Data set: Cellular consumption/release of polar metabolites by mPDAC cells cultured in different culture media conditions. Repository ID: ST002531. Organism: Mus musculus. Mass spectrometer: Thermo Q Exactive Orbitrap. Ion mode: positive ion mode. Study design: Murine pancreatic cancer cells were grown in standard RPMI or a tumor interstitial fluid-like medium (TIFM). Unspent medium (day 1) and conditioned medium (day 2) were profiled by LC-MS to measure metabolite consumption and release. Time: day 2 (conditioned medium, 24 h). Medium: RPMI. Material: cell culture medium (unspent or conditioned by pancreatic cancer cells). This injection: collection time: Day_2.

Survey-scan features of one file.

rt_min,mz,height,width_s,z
0.39,130.159,1.4e6,85,-
0.85,104.071,4.1e6,24,-
1.03,104.071,4.2e6,10,-
1.18,104.071,4.4e6,9,-
1.30,83.061,1.5e6,38,-
1.48,104.071,4.8e6,33,-
1.66,104.071,5.1e6,6,-
1.66,74.097,6.9e5,22,-
1.78,72.702,1.8e6,6,-
1.78,621.311,1.1e6,13,-
1.78,792.628,6.7e5,11,-
1.80,950.635,1.3e6,11,1
1.80,628.552,7.4e5,16,-
1.80,828.669,6.4e5,26,-
1.82,654.333,4.2e7,13,1
1.82,638.338,1.1e7,13,1
1.82,673.672,3.1e6,14,-
1.82,671.657,2.7e6,14,-
1.82,675.687,2.6e6,15,-
1.82,492.325,1.2e6,13,1
1.82,480.317,1.1e6,9,-
1.82,424.003,8.8e5,14,-
1.82,758.222,8.5e5,13,1
1.82,808.585,7.6e5,19,1
1.82,646.663,6.8e5,12,-
1.82,88.966,6.3e5,16,-
1.84,680.480,1.9e7,13,1
1.84,779.645,9.6e6,19,1
1.84,532.441,7.2e6,16,1
1.84,809.683,3.8e6,15,1
1.84,391.285,3.6e6,14,-
1.84,637.305,3.3e6,12,1
1.84,934.642,2.9e6,12,1
1.84,663.454,2.7e6,12,1
1.84,815.730,2.6e6,16,-
1.84,784.689,1.8e6,19,-
1.84,548.303,1.5e6,10,1
1.84,92.081,1.2e6,19,-
1.84,801.720,1.2e6,16,-
1.84,670.653,1.1e6,12,-
1.84,645.650,1.1e6,15,-
1.84,159.523,1.1e6,15,-
1.84,419.316,1.1e6,14,-
1.84,854.584,9.7e5,15,1
1.84,79.510,9.3e5,12,-
1.84,672.669,9.2e5,18,-
1.84,799.644,8.8e5,21,-
1.84,75.608,8.4e5,9,-
1.84,643.635,8.1e5,12,-
1.84,674.684,7.7e5,11,-
1.84,458.422,7.7e5,19,-
1.84,786.601,7.6e5,17,-
1.84,72.814,6.8e5,9,-
1.84,88.518,6.4e5,12,-
1.86,822.687,3.5e7,16,1
1.86,828.734,2.6e7,19,-
1.86,742.638,2.1e7,20,1
1.86,796.680,1.5e7,19,1
1.86,811.699,6.8e6,15,1
1.86,785.692,6.6e6,16,-
1.86,813.715,6.6e6,15,1
1.86,830.749,6.4e6,19,-
1.86,781.660,5.5e6,20,1
1.86,778.641,3.2e6,16,-
1.86,770.672,2.5e6,17,1
1.86,766.531,2.4e6,16,1
1.86,91.857,2.3e6,16,-
1.86,660.578,2.2e6,12,1
1.86,802.727,2.2e6,20,-
1.86,895.705,1.9e6,21,-
1.86,647.666,1.7e6,15,-
1.86,669.642,1.6e6,13,-
1.86,787.707,1.3e6,14,-
1.86,504.432,1.1e6,15,-
1.86,856.755,1.1e6,17,-
1.86,91.855,8.5e5,16,-
1.86,82.514,7.7e5,10,-
1.88,826.718,5.2e7,17,1
1.88,798.695,2.7e7,17,1
1.88,795.676,4.4e6,16,-
1.88,722.505,3.7e6,15,1
1.88,91.633,2.9e6,16,-
1.88,800.652,2.7e6,22,-
1.88,794.665,2.6e6,16,-
1.88,810.601,2.3e6,19,1
1.88,414.322,1.9e6,17,1
1.88,757.669,1.7e6,23,-
1.88,810.558,1.7e6,12,1
1.88,677.703,1.7e6,13,-
1.88,754.650,1.4e6,20,-
1.88,772.688,1.4e6,17,-
1.88,788.616,1.3e6,17,-
1.88,760.647,1.3e6,14,1
1.88,808.680,1.2e6,15,-
1.88,777.632,1.2e6,12,-
1.88,88.743,1.2e6,16,-
1.88,688.609,1.0e6,13,-
1.88,769.669,1.0e6,13,-
1.88,76.396,8.9e5,7,-
1.88,836.616,8.3e5,12,-
1.88,430.390,8.0e5,14,-
1.88,91.745,6.7e5,13,-
1.90,824.702,6.7e7,16,1
1.90,821.684,1.1e7,16,-
1.90,634.453,5.5e6,16,1
1.90,755.654,5.3e6,21,1
1.90,546.402,5.1e6,16,1
1.90,678.479,4.6e6,15,1
1.90,741.641,4.5e6,22,-
1.90,783.676,4.1e6,19,-
1.90,820.680,2.6e6,14,-
1.90,586.542,2.3e6,22,1
1.90,614.572,1.5e6,24,1
1.90,799.744,1.4e6,20,-
1.90,91.409,1.3e6,16,-
1.90,359.316,1.0e6,28,-
1.90,91.521,9.4e5,17,-
1.90,638.106,8.9e5,23,-
1.90,364.343,8.7e5,23,-
1.90,370.296,8.6e5,19,-
1.90,700.590,8.6e5,27,-
1.90,854.740,7.7e5,15,-
1.90,402.339,6.8e5,21,-
1.90,832.242,6.7e5,23,1
1.92,590.427,6.0e6,14,1
1.92,502.375,4.7e6,16,1
1.92,458.349,3.5e6,16,1
1.92,376.343,3.3e6,27,1
1.92,76.285,2.8e6,10,-
1.92,438.380,1.9e6,15,1
1.92,807.669,1.2e6,16,-
1.92,720.565,1.2e6,30,1
1.92,768.657,1.1e6,15,-
1.92,91.631,1.0e6,17,-
1.92,392.289,1.0e6,15,-
1.92,76.284,1.0e6,13,-
1.92,424.017,1.0e6,13,-
1.92,88.967,8.8e5,12,-
1.92,793.662,7.8e5,15,-
1.92,782.569,7.8e5,17,-
1.92,650.541,7.2e5,5,-
1.92,553.818,7.1e5,8,-
1.92,526.433,6.8e5,16,-
1.94,800.711,1.9e7,19,-
1.94,713.609,1.6e7,27,-
1.94,394.353,2.6e6,16,1
1.94,829.744,2.5e6,17,-
1.94,760.585,2.4e6,19,1
1.94,350.327,2.4e6,22,1
1.94,793.757,1.6e6,23,-
1.94,482.406,1.1e6,16,-
1.94,79.398,8.9e5,27,-
1.94,79.289,7.6e5,20,-
1.96,714.606,7.0e7,27,1
1.96,390.322,8.6e6,22,1
1.96,732.617,3.5e6,27,1
1.96,79.400,2.8e6,16,-
1.96,355.285,1.4e6,20,1
1.96,753.639,1.3e6,20,-
1.96,79.511,1.3e6,21,-
1.96,747.593,1.1e6,20,1
1.96,76.174,8.7e5,12,-
1.96,487.406,6.9e5,17,-
1.96,680.573,6.4e5,13,-
1.98,393.287,3.9e7,20,1
1.98,704.585,4.6e6,23,-
1.98,422.349,2.2e6,20,1
1.98,450.380,1.3e6,16,-
1.98,768.538,1.1e6,15,1
1.98,424.364,9.9e5,12,-
1.98,789.620,7.0e5,17,-
1.98,357.301,6.6e5,14,-
2.00,376.260,6.1e6,20,-
2.00,348.311,5.8e6,29,1
2.00,76.285,3.6e6,17,-
2.00,336.312,1.8e6,19,-
2.00,703.575,1.4e6,19,-
2.00,292.285,1.1e6,22,-
2.00,375.311,1.1e6,19,-
2.00,380.338,1.0e6,14,-
2.00,798.533,8.9e5,19,-
2.00,395.278,8.2e5,20,-
2.00,413.307,7.6e5,26,-
2.02,432.239,3.5e7,19,1
2.02,415.212,1.8e7,22,1
2.02,719.561,2.7e6,30,-
2.02,373.296,1.9e6,19,1
2.02,76.397,1.5e6,20,-
2.02,279.160,1.2e6,24,-
2.02,159.526,1.0e6,17,-
2.02,718.565,7.7e5,22,-
2.02,897.719,7.5e5,19,-
2.02,792.754,7.4e5,20,-
2.02,320.316,7.0e5,23,-
2.02,119.086,7.0e5,8,-
2.04,686.574,8.5e7,26,1
2.04,404.208,5.4e6,17,1
2.04,404.221,1.8e6,21,-
2.04,657.547,1.0e6,20,-
2.04,392.338,1.0e6,17,-
2.04,387.194,9.7e5,15,-
2.04,731.620,8.3e5,29,-
2.04,449.350,7.7e5,23,-
2.05,685.578,2.0e7,24,-
2.05,691.530,2.7e6,28,-
2.05,331.285,2.6e6,35,1
2.05,387.181,1.7e6,17,1
2.05,377.263,1.4e6,16,-
2.05,76.174,9.3e5,15,-
2.05,437.194,8.5e5,17,-
2.05,281.139,8.5e5,27,-
2.05,769.505,7.0e5,12,-
2.07,658.544,4.0e6,20,1
2.07,770.502,2.1e6,15,1
2.07,705.588,1.8e6,22,-
2.07,374.308,1.6e6,24,-
2.07,313.274,1.2e6,28,-
2.07,362.291,1.1e6,20,-
2.07,306.301,9.7e5,22,-
2.07,356.353,7.5e5,17,-
2.07,316.213,6.9e5,14,-
2.07,275.259,6.6e5,19,-
2.09,651.539,1.5e6,22,-
2.09,790.548,8.1e5,23,-
2.09,690.533,7.2e5,29,-
2.11,679.570,1.6e6,26,1
2.11,692.533,1.3e6,29,-
2.11,159.524,6.8e5,5,-
2.13,524.373,1.2e6,25,-
2.13,451.289,7.2e5,39,-
2.13,417.218,6.7e5,27,-
2.15,522.357,7.3e5,15,-
2.15,453.289,6.5e5,27,-
2.19,544.413,8.2e5,23,-
2.23,546.428,8.8e5,20,-
2.25,496.341,1.8e6,22,-
2.27,452.286,2.0e6,41,-
2.35,388.255,8.6e5,11,1
2.41,344.229,2.2e6,9,1
2.41,410.327,1.5e6,13,1
2.47,300.202,5.8e6,8,1
2.47,283.176,1.2e6,8,1
2.49,174.149,1.4e6,10,1
2.51,192.160,3.5e7,8,1
2.51,256.176,1.1e7,7,1
2.51,239.149,8.0e6,7,1
2.51,299.150,1.7e6,10,1
2.51,316.176,1.2e6,10,1
2.51,321.132,9.8e5,10,1
2.53,239.140,4.9e6,13,1
2.53,105.043,1.2e6,58,-
2.54,195.123,5.7e6,11,1
2.54,212.150,2.5e6,11,1
2.54,261.122,8.8e5,12,1
2.56,212.096,1.3e7,48,1
2.56,381.298,1.1e6,37,-
2.56,194.085,8.1e5,48,1
2.58,353.267,1.5e6,29,1
2.58,124.087,8.1e5,51,-
2.65,202.181,1.9e6,51,1
2.67,190.108,2.5e6,46,1
2.67,336.361,1.3e6,34,-
2.69,104.071,7.6e6,16,-
2.69,118.087,2.6e6,62,-
2.73,222.053,1.7e6,15,1
2.73,181.026,1.1e6,15,1
2.75,198.053,1.9e6,15,1
2.83,168.124,1.2e6,15,1
2.85,151.097,1.3e6,15,1
2.89,309.134,7.0e6,16,-
2.91,104.071,6.5e6,28,-
3.07,123.056,1.2e6,5,-
3.29,129.076,9.1e6,13,-
3.47,228.196,9.0e5,355,-
3.47,168.123,7.6e5,8,-
3.49,202.181,8.0e6,7,1
3.49,169.134,7.4e5,7,-
3.51,309.134,3.0e7,7,-
3.51,163.118,1.1e7,6,1
3.51,239.140,6.3e6,11,1
3.51,131.091,5.4e6,6,-
3.51,124.087,3.7e6,7,1
3.51,149.102,2.2e6,7,-
3.51,308.131,2.1e6,8,-
3.51,256.166,1.6e6,8,1
3.51,190.128,1.5e6,7,-
3.51,164.082,1.4e6,7,1
3.51,172.134,1.4e6,360,1
3.51,311.130,1.4e6,7,-
3.51,141.079,1.3e6,7,-
3.51,113.071,1.0e6,7,-
3.51,188.121,9.7e5,6,1
3.51,124.053,9.0e5,7,-
3.51,208.155,8.2e5,6,-
3.51,280.166,6.5e5,11,-
3.53,129.076,2.5e8,7,-
3.53,123.056,1.4e8,6,-
3.53,171.150,1.0e7,11,1
3.53,128.072,9.0e6,7,-
3.53,170.102,2.3e6,7,-
3.53,130.073,1.6e6,7,-
3.53,83.061,1.6e6,216,-
3.53,125.071,8.5e5,8,-
3.53,161.093,6.5e5,18,-
3.57,167.093,2.5e6,8,-
3.59,190.050,9.1e5,10,1
3.61,196.071,2.6e6,8,1
3.65,144.983,7.4e6,17,1
3.67,175.109,1.2e6,11,-
3.71,104.071,5.3e6,14,-
3.73,355.064,2.3e6,15,1
3.77,104.071,5.3e6,6,-
3.77,166.072,1.2e6,11,-
3.81,148.043,8.7e5,12,1
4.04,104.071,6.3e6,22,-
4.06,150.113,1.2e6,14,1
4.06,170.074,7.2e5,13,-
4.08,196.078,1.2e6,12,1
4.08,160.097,7.9e5,13,1
4.10,170.082,1.2e8,13,1
4.10,152.071,1.2e7,14,1
4.10,134.060,2.3e6,12,1
4.10,274.056,1.3e6,12,1
4.16,139.051,1.5e6,12,1
4.20,74.097,8.5e5,112,1
4.24,168.066,1.3e6,14,1
4.34,104.071,6.3e6,5,-
4.34,74.097,8.9e5,80,-
4.42,232.119,2.5e6,18,1
4.52,283.124,1.9e7,17,1
4.52,282.120,1.4e6,17,-
4.54,146.064,1.2e6,17,-
4.70,141.079,3.4e6,5,-
4.78,294.156,1.1e6,19,1
4.82,104.071,5.6e6,6,-
4.82,325.130,2.1e6,18,-
4.82,115.087,1.9e6,13,1
4.82,120.104,1.3e6,13,-
4.86,141.079,1.8e7,16,-
4.96,104.071,5.9e6,7,-
5.04,181.109,1.5e6,14,1
5.11,88.076,1.6e6,24,1
5.15,117.085,8.8e7,14,1
5.15,149.102,1.2e6,16,-
5.15,118.083,7.9e5,13,1
5.15,166.073,7.4e5,19,-
5.17,114.067,9.6e5,13,1
5.19,220.119,7.8e6,18,1
5.19,229.149,3.8e6,18,-
5.19,233.163,3.4e6,12,1
5.19,117.089,7.1e5,13,-
5.19,242.101,6.5e5,18,1
5.25,310.129,1.4e6,19,1
5.27,328.140,7.4e6,20,1
5.37,245.096,3.2e6,16,1
5.37,227.085,6.5e5,14,-
5.41,166.079,8.3e5,10,-
5.41,166.094,7.4e5,17,-
5.41,410.175,6.8e5,13,1
5.44,166.087,1.2e8,17,1
5.44,120.081,1.0e7,16,1
5.44,207.113,2.5e6,17,1
5.44,175.117,1.9e6,14,-
5.48,166.081,6.5e5,7,-
5.56,83.061,1.3e6,5,-
5.56,165.076,7.9e5,16,-
5.58,182.103,2.2e6,17,1
5.73,142.063,5.7e6,5,-
5.77,294.156,4.3e7,24,1
5.77,276.145,8.9e6,24,1
5.77,150.086,1.9e6,17,-
5.79,104.071,6.2e6,65,-
5.85,112.051,1.4e6,8,1
5.85,346.091,1.0e6,26,-
5.87,142.063,3.7e7,7,-
5.89,205.072,7.9e5,16,-
5.91,345.088,5.1e6,28,-
5.91,228.099,4.2e6,16,1
5.91,164.045,3.0e6,14,-
5.91,112.051,1.4e6,8,1
5.91,245.127,1.1e6,14,-
5.93,137.046,1.2e6,17,1
5.95,130.160,4.3e6,26,1
6.03,121.072,1.3e6,11,-
6.04,273.158,3.9e6,13,1
6.06,86.097,1.3e7,8,-
6.08,207.125,8.7e5,330,1
6.08,201.160,8.2e5,25,-
6.12,132.097,2.9e6,14,-
6.12,134.118,1.7e6,27,-
6.12,132.118,1.3e6,6,-
6.12,132.096,1.3e6,19,-
6.12,132.088,1.2e6,11,-
6.12,132.110,8.6e5,11,-
6.14,138.122,2.7e6,14,-
6.14,172.117,7.9e5,185,-
6.16,132.102,4.2e8,15,1
6.16,86.097,1.6e7,13,1
6.16,173.129,6.5e6,15,1
6.16,219.126,2.7e6,14,-
